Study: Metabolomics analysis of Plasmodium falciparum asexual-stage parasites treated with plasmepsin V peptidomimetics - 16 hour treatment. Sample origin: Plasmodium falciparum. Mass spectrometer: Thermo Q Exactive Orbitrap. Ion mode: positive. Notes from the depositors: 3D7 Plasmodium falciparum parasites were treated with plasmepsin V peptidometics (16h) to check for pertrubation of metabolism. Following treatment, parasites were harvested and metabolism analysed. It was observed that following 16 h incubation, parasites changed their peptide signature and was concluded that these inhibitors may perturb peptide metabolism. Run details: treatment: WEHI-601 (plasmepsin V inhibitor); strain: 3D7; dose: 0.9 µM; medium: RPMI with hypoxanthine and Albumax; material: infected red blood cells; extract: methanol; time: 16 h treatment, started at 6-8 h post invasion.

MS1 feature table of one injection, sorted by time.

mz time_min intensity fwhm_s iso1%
453.277 17.41 6.8e4 256 -
554.641 17.41 6.7e4 11 -
824.997 17.41 6.0e4 14 -
328.054 17.41 5.2e4 8 -
341.083 17.41 5.2e4 8 -
1054.339 17.41 4.6e4 8 -
809.024 17.41 4.3e4 13 -
332.257 17.41 4.0e4 14 -
191.139 17.41 3.9e4 8 -
689.067 17.43 2.1e5 15 31
846.977 17.43 4.7e4 11 -
240.170 17.43 4.0e4 13 -
204.006 17.44 5.6e4 10 -
221.042 17.44 4.0e4 11 -
635.139 17.46 2.8e5 15 -
673.095 17.46 1.2e5 16 33
771.069 17.46 6.0e4 12 -
728.025 17.46 4.8e4 13 -
346.046 17.48 2.5e5 14 -
908.262 17.48 1.5e5 13 54
787.044 17.48 1.3e5 15 30
484.116 17.48 1.3e5 13 29
711.048 17.48 9.6e4 16 -
308.584 17.48 6.9e4 7 -
212.116 17.48 4.5e4 13 -
387.248 17.48 4.0e4 18 -
348.045 17.48 3.8e4 10 -
749.084 17.49 9.4e4 15 19
302.564 17.49 5.4e4 9 -
309.094 17.49 4.9e4 17 -
749.003 17.49 3.7e4 3 -
347.166 17.51 1.6e5 13 22
326.057 17.51 9.3e4 14 -
636.141 17.51 8.4e4 15 57
193.143 17.51 4.8e4 5 -
381.079 17.51 4.3e4 16 -
174.087 17.51 3.9e4 13 -
215.094 17.51 3.9e4 14 -
713.047 17.51 3.5e4 4 -
194.084 17.52 5.9e4 22 -
187.000 17.59 9.8e4 21 -
212.129 17.59 5.7e4 15 -
243.074 17.59 5.7e4 11 -
453.218 17.59 3.9e4 17 -
340.328 17.61 8.3e4 14 -
227.213 17.61 5.9e4 13 -
340.177 17.61 5.9e4 23 -
224.956 17.61 5.6e4 16 -
227.130 17.61 4.4e4 28 -
319.160 17.62 1.1e5 16 9
205.118 17.62 8.6e4 17 -
329.005 17.62 5.8e4 10 -
175.119 17.62 4.9e4 69 -
128.070 17.62 4.1e4 20 -
340.203 17.66 7.5e4 17 -
208.982 17.66 4.1e4 7 -
212.067 17.66 3.7e4 8 -
302.565 17.67 6.8e4 13 -
299.712 17.67 4.0e4 10 -
160.181 17.69 4.2e4 30 -
227.199 17.71 5.4e4 27 -
145.097 17.71 3.7e4 5 -
453.410 17.72 6.5e4 7 -
453.449 17.72 5.1e4 5 -
212.116 17.72 4.4e4 29 16
144.927 17.72 3.8e4 27 -
302.899 17.74 4.0e4 11 -
462.349 17.74 3.8e4 8 -
340.225 17.76 8.9e4 76 -
230.853 17.79 4.9e4 24 -
180.904 17.81 4.0e4 13 -
249.071 17.82 7.2e4 13 -
294.855 17.84 5.4e4 16 -
262.139 17.84 5.3e4 17 -
263.087 17.88 3.7e4 11 -
287.027 17.89 4.8e4 15 -
214.879 17.89 4.7e4 34 -
178.903 17.91 5.5e4 34 -
333.146 17.91 3.9e4 27 -
97.991 17.94 1.2e5 32 -
233.924 17.94 4.5e4 29 -
112.931 17.94 3.6e4 21 -
234.869 17.96 4.1e4 7 -
508.002 17.98 9.9e4 87 -
158.922 17.98 8.4e4 45 -
177.957 17.98 6.0e4 47 -
400.243 17.99 4.6e4 115 -
195.968 18.03 4.7e4 40 -
196.133 18.04 3.6e4 7 -
340.182 18.06 6.9e4 6 -
340.315 18.06 5.2e4 16 -
227.134 18.06 3.8e4 5 -
97.991 18.08 1.1e5 5 -
142.948 18.08 4.6e4 23 -
1032.358 18.09 5.7e4 18 54
162.076 18.14 5.2e4 21 -
342.265 18.16 4.8e4 19 -
340.190 18.18 5.0e4 3 -
217.950 18.19 3.7e4 21 -
340.293 18.21 6.0e4 29 -
